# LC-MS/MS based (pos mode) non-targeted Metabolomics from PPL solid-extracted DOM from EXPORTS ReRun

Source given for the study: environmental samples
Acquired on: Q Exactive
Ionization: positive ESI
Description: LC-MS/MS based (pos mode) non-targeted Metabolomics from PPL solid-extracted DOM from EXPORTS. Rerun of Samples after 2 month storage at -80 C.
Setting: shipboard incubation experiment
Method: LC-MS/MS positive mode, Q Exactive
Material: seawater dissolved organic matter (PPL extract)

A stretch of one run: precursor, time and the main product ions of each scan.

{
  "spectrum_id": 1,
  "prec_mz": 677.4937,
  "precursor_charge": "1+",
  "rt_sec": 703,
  "mzs": [57.071, 74.097, 187.831, 303.337, 357.147, 358.773, 542.114, 574.112, 646.562],
  "intensities": [81, 999, 41, 63, 81, 43, 171, 51, 42]
}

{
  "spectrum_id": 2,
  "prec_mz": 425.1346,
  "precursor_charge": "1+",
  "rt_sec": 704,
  "mzs": [89.060, 217.248, 217.274, 260.992, 303.338, 357.147],
  "intensities": [58, 340, 150, 54, 100, 999]
}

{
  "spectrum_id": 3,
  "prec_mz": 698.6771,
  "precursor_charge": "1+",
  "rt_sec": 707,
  "mzs": [74.097, 307.310, 308.295, 325.321, 589.566],
  "intensities": [168, 276, 999, 274, 239]
}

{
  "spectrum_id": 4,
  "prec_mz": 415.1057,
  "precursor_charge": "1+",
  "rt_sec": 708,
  "mzs": [80.948, 82.946, 164.009, 303.324, 357.147],
  "intensities": [321, 75, 45, 58, 999]
}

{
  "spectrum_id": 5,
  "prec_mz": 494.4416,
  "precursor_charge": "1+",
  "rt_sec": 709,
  "mzs": [57.071, 66.043, 74.097, 125.882, 218.181, 218.207, 303.325, 358.149],
  "intensities": [66, 67, 999, 55, 257, 109, 92, 148]
}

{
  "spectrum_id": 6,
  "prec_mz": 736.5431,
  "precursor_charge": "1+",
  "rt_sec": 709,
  "mzs": [57.071, 74.097, 383.140, 439.203, 495.266, 551.328, 607.390],
  "intensities": [130, 999, 41, 62, 104, 60, 43]
}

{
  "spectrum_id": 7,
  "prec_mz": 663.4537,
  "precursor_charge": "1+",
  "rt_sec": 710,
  "mzs": [57.071, 74.097, 129.988, 327.078, 383.141, 439.203, 495.266, 551.329, 607.389],
  "intensities": [249, 85, 45, 332, 465, 608, 999, 379, 81]
}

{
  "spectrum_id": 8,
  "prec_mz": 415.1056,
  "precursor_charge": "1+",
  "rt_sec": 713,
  "mzs": [64.978, 80.948, 82.946, 90.977, 133.047, 303.327, 357.147, 378.111, 398.171],
  "intensities": [40, 294, 69, 90, 42, 56, 999, 40, 62]
}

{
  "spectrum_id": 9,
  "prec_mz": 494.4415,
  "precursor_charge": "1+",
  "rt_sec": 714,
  "mzs": [57.071, 74.097, 113.969, 358.154, 391.065],
  "intensities": [102, 999, 60, 267, 57]
}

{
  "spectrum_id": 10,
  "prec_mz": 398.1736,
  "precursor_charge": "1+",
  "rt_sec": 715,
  "mzs": [74.097, 157.886, 188.131, 217.266, 269.137, 303.311, 357.147, 389.845],
  "intensities": [92, 60, 66, 148, 69, 72, 999, 61]
}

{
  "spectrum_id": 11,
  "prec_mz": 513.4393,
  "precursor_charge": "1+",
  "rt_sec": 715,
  "mzs": [89.060, 121.913, 401.974, 408.230, 513.440],
  "intensities": [122, 56, 67, 67, 999]
}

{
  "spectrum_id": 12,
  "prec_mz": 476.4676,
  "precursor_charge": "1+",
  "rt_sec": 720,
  "mzs": [57.071, 74.097, 217.168, 217.194, 303.323],
  "intensities": [112, 999, 187, 78, 53]
}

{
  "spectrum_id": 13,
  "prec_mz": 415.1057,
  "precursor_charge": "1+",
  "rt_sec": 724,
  "mzs": [80.948, 82.946, 303.329, 357.147, 398.173],
  "intensities": [297, 46, 41, 999, 49]
}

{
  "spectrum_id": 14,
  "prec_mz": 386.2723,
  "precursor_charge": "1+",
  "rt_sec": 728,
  "mzs": [57.071, 74.097, 218.126, 303.339],
  "intensities": [254, 999, 287, 55]
}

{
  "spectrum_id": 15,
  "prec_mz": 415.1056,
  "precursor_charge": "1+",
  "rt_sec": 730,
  "mzs": [80.948, 82.945, 357.147],
  "intensities": [258, 63, 999]
}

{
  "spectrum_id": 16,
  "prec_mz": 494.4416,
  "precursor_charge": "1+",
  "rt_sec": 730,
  "mzs": [74.097, 106.012, 182.029, 210.185, 211.188, 358.150],
  "intensities": [999, 54, 55, 183, 112, 491]
}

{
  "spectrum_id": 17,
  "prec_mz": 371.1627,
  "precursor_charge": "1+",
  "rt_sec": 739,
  "mzs": [74.097, 162.098, 205.103, 218.060, 218.088, 303.317, 310.365, 315.333, 371.163],
  "intensities": [55, 34, 43, 118, 161, 49, 37, 39, 999]
}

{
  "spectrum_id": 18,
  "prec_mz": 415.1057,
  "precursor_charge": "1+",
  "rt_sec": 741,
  "mzs": [80.948, 82.945, 303.324, 357.147],
  "intensities": [254, 54, 53, 999]
}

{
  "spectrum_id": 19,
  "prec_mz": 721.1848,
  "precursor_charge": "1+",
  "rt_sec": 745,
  "mzs": [74.097, 89.924, 207.215, 217.022, 217.049, 268.264, 303.332, 566.845, 614.353, 622.771, 686.799, 721.185],
  "intensities": [82, 43, 48, 243, 153, 49, 102, 39, 48, 44, 45, 999]
}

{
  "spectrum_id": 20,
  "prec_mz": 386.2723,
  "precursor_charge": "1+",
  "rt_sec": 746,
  "mzs": [57.071, 72.968, 74.097, 224.101],
  "intensities": [191, 63, 999, 147]
}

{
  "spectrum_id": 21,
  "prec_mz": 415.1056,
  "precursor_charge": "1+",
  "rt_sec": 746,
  "mzs": [80.948, 82.945, 216.996, 217.021, 303.330, 357.147, 398.171],
  "intensities": [250, 69, 219, 46, 51, 999, 48]
}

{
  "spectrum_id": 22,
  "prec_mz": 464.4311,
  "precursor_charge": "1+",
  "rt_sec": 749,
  "mzs": [57.071, 74.097, 92.022, 219.087, 293.006, 357.148],
  "intensities": [89, 999, 62, 335, 60, 374]
}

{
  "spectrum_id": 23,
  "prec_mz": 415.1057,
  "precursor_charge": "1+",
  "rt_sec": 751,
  "mzs": [80.948, 82.945, 357.147, 398.172],
  "intensities": [278, 69, 999, 54]
}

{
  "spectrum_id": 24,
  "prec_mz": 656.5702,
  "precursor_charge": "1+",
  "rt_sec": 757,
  "mzs": [72.951, 74.021, 74.097, 80.949, 86.064, 90.977, 115.037, 222.159, 375.298, 431.494, 457.377, 599.861, 656.570],
  "intensities": [37, 22, 27, 28, 22, 26, 24, 67, 424, 25, 303, 26, 999]
}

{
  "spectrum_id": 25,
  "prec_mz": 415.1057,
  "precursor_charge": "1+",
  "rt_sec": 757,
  "mzs": [80.948, 82.945, 303.316, 357.147],
  "intensities": [259, 91, 40, 999]
}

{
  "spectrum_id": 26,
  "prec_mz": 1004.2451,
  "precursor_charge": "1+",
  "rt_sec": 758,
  "mzs": [90.977, 157.836, 216.921, 217.900, 217.925, 303.326, 524.673, 724.001, 1004.246],
  "intensities": [62, 60, 69, 297, 104, 108, 55, 62, 999]
}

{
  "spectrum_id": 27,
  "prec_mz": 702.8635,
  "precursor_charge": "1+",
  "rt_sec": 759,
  "mzs": [54.017, 90.977, 100.911, 108.108, 129.988, 137.983, 143.814, 156.175, 158.964, 202.041, 224.020, 224.045, 224.066, 226.952, 318.136, 371.162, 584.164],
  "intensities": [49, 804, 51, 51, 91, 67, 50, 73, 603, 50, 48, 79, 72, 999, 52, 89, 66]
}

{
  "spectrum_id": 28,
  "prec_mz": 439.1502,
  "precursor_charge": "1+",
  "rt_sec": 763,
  "mzs": [89.060, 98.985, 303.334, 343.309, 371.115, 371.163, 412.190],
  "intensities": [45, 48, 111, 44, 74, 999, 54]
}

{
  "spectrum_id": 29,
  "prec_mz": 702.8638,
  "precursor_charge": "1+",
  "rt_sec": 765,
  "mzs": [81.996, 90.977, 129.988, 156.175, 158.964, 224.099, 224.120, 226.951, 289.047, 343.792],
  "intensities": [48, 636, 59, 62, 530, 56, 61, 999, 44, 47]
}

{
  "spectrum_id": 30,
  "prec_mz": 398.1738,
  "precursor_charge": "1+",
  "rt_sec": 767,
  "mzs": [216.984, 217.010, 244.810, 303.314, 357.096, 357.147, 398.174],
  "intensities": [132, 219, 44, 82, 61, 999, 55]
}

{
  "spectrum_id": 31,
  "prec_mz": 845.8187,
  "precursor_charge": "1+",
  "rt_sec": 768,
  "mzs": [74.097, 210.185, 227.212, 474.431, 491.456],
  "intensities": [124, 999, 282, 56, 66]
}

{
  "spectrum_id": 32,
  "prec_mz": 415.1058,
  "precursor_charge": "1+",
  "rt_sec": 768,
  "mzs": [80.948, 82.945, 218.107, 218.134, 303.333, 357.147],
  "intensities": [248, 105, 112, 87, 44, 999]
}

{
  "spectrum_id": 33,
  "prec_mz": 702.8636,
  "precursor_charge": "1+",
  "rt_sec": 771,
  "mzs": [90.977, 108.948, 118.073, 129.988, 158.964, 220.896, 226.927, 226.952, 226.977, 321.793, 356.250, 362.926, 371.162],
  "intensities": [633, 40, 42, 49, 560, 70, 74, 999, 75, 44, 44, 51, 65]
}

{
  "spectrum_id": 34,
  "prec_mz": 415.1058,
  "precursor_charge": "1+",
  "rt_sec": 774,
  "mzs": [80.948, 82.945, 218.107, 357.098, 357.147, 398.172],
  "intensities": [278, 82, 192, 44, 999, 53]
}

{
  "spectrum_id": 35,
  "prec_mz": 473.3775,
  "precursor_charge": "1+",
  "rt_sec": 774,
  "mzs": [57.071, 74.097, 80.948, 303.320, 357.147, 468.666],
  "intensities": [43, 999, 194, 113, 353, 49]
}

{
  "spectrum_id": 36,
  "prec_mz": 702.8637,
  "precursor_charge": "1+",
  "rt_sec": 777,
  "mzs": [89.060, 90.977, 158.964, 220.870, 220.895, 226.952, 371.162],
  "intensities": [59, 758, 622, 67, 69, 999, 68]
}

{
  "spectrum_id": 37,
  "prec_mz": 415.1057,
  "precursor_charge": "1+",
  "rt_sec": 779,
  "mzs": [80.948, 82.945, 218.076, 218.102, 303.332, 357.147],
  "intensities": [264, 113, 170, 79, 62, 999]
}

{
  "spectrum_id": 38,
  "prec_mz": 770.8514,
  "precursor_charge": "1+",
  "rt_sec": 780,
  "mzs": [74.097, 90.977, 129.988, 158.964, 226.927, 226.951, 303.325, 304.826, 362.930, 371.161],
  "intensities": [73, 658, 56, 514, 86, 999, 58, 46, 103, 116]
}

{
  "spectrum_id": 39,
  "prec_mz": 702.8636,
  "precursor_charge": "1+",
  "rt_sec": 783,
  "mzs": [90.977, 129.987, 158.964, 226.951, 362.928, 371.162],
  "intensities": [699, 60, 803, 999, 68, 103]
}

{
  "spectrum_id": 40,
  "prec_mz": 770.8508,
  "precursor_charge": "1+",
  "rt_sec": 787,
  "mzs": [90.977, 158.964, 217.851, 217.877, 226.951, 294.942, 362.925, 371.162, 464.844, 621.340],
  "intensities": [562, 443, 173, 152, 999, 61, 139, 152, 49, 52]
}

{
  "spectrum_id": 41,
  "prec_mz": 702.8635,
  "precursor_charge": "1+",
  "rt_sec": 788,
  "mzs": [90.977, 129.988, 158.964, 226.951, 362.926, 371.162],
  "intensities": [687, 41, 575, 999, 74, 74]
}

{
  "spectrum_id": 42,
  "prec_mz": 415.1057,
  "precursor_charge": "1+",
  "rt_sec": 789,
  "mzs": [73.047, 80.948, 82.945, 90.977, 91.058, 154.974, 303.329, 344.975, 357.147],
  "intensities": [105, 282, 132, 82, 232, 45, 43, 169, 999]
}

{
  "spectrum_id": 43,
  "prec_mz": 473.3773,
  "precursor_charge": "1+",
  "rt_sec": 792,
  "mzs": [57.071, 74.097, 80.948, 179.874, 217.268, 303.322, 357.146],
  "intensities": [77, 999, 84, 46, 329, 93, 179]
}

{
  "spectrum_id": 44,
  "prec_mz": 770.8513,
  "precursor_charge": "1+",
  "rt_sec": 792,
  "mzs": [71.921, 80.948, 90.977, 158.964, 210.186, 215.779, 217.857, 217.882, 226.927, 226.952, 227.212, 236.797, 303.332, 362.927, 371.161, 429.668, 571.864],
  "intensities": [41, 49, 590, 621, 187, 42, 203, 77, 72, 999, 59, 41, 69, 104, 154, 46, 41]
}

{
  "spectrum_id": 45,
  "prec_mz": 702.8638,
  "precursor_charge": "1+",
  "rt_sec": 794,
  "mzs": [90.977, 129.987, 158.964, 226.951, 294.939, 317.664, 362.924, 371.163],
  "intensities": [685, 51, 626, 999, 45, 44, 55, 62]
}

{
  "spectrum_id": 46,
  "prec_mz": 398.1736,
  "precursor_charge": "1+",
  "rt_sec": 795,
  "mzs": [68.078, 230.754, 303.328, 357.147, 398.173],
  "intensities": [50, 57, 71, 999, 70]
}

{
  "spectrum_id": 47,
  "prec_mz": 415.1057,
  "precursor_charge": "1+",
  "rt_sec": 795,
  "mzs": [80.948, 82.945, 357.147],
  "intensities": [235, 105, 999]
}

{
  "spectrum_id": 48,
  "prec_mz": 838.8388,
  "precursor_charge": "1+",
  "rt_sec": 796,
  "mzs": [90.036, 90.977, 158.964, 224.043, 226.951, 261.128, 362.927, 371.163, 378.964, 653.229, 685.890],
  "intensities": [50, 497, 478, 111, 999, 51, 166, 104, 55, 61, 52]
}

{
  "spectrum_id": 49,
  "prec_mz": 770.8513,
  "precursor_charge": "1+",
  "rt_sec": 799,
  "mzs": [90.977, 158.964, 210.183, 226.951, 362.924, 366.146, 371.164, 373.165, 462.155],
  "intensities": [566, 636, 61, 999, 98, 42, 102, 45, 49]
}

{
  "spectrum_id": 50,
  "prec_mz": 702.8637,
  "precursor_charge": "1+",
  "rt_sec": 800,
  "mzs": [74.097, 90.977, 158.964, 226.951, 362.923, 371.162],
  "intensities": [41, 726, 666, 999, 55, 111]
}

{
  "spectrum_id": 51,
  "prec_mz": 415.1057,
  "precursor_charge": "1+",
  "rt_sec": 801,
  "mzs": [74.097, 80.949, 82.945, 115.911, 119.851, 139.059, 159.049, 267.007, 303.309, 303.343, 357.147],
  "intensities": [64, 299, 158, 57, 60, 66, 54, 67, 70, 102, 999]
}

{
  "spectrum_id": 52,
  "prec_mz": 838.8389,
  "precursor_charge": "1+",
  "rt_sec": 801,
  "mzs": [90.977, 158.965, 226.952, 290.737, 362.925, 397.119, 570.061, 689.458, 771.717],
  "intensities": [422, 535, 999, 52, 174, 49, 62, 57, 57]
}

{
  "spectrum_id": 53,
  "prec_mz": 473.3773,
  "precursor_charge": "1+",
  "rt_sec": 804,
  "mzs": [57.071, 58.993, 62.025, 74.097, 80.948, 83.068, 129.016, 130.011, 303.311, 303.348, 324.063, 328.679, 357.147],
  "intensities": [89, 51, 51, 999, 65, 49, 51, 47, 89, 95, 56, 50, 186]
}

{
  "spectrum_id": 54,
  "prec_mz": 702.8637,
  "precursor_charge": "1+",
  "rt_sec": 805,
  "mzs": [90.977, 158.964, 226.951, 303.325, 362.925, 371.162],
  "intensities": [689, 598, 999, 67, 63, 96]
}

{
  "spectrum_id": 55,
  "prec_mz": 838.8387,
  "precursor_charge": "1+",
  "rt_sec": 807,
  "mzs": [90.977, 129.988, 158.964, 226.951, 362.926, 371.160],
  "intensities": [478, 59, 523, 999, 198, 71]
}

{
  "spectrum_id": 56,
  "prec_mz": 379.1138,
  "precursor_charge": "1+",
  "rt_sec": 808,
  "mzs": [90.977, 142.939, 217.250, 303.348, 311.126, 311.167, 352.153],
  "intensities": [51, 510, 207, 45, 999, 52, 44]
}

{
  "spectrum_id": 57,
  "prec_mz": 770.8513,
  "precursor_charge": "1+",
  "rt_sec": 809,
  "mzs": [76.951, 90.977, 129.989, 158.964, 163.813, 226.951, 294.938, 303.326, 327.137, 362.926, 371.164],
  "intensities": [42, 599, 42, 517, 40, 999, 47, 50, 42, 116, 105]
}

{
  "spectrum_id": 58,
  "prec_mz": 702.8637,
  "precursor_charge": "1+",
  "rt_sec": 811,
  "mzs": [90.977, 158.964, 218.234, 218.259, 226.951, 226.977, 362.930, 371.163, 509.903],
  "intensities": [797, 572, 67, 154, 999, 43, 47, 85, 43]
}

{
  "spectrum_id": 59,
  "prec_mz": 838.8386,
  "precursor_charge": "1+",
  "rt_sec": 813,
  "mzs": [90.977, 154.909, 158.964, 226.951, 285.286, 303.340, 362.927, 371.164, 410.234, 453.933, 513.703],
  "intensities": [393, 58, 458, 999, 45, 108, 191, 67, 57, 49, 51]
}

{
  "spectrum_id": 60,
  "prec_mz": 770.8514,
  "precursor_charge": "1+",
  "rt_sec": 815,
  "mzs": [90.977, 158.964, 200.037, 213.141, 217.256, 226.951, 303.320, 362.924, 371.164, 439.063],
  "intensities": [547, 623, 41, 43, 93, 999, 86, 117, 61, 43]
}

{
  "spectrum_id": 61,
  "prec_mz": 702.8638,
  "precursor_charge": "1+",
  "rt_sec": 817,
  "mzs": [80.948, 90.977, 129.987, 156.175, 158.964, 218.234, 226.951, 371.163],
  "intensities": [41, 713, 41, 88, 582, 123, 999, 77]
}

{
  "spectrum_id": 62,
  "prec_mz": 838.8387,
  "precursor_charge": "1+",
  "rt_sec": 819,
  "mzs": [82.905, 90.977, 106.939, 108.976, 129.988, 158.964, 167.916, 226.951, 294.939, 362.926, 371.162, 430.913, 641.115],
  "intensities": [41, 482, 44, 43, 67, 602, 57, 999, 61, 180, 72, 70, 44]
}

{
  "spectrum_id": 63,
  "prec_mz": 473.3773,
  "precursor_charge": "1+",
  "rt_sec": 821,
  "mzs": [53.045, 57.071, 74.097, 80.948, 173.955, 245.159, 268.256, 291.762, 303.347, 357.147, 453.684],
  "intensities": [63, 55, 999, 101, 56, 71, 58, 64, 121, 96, 65]
}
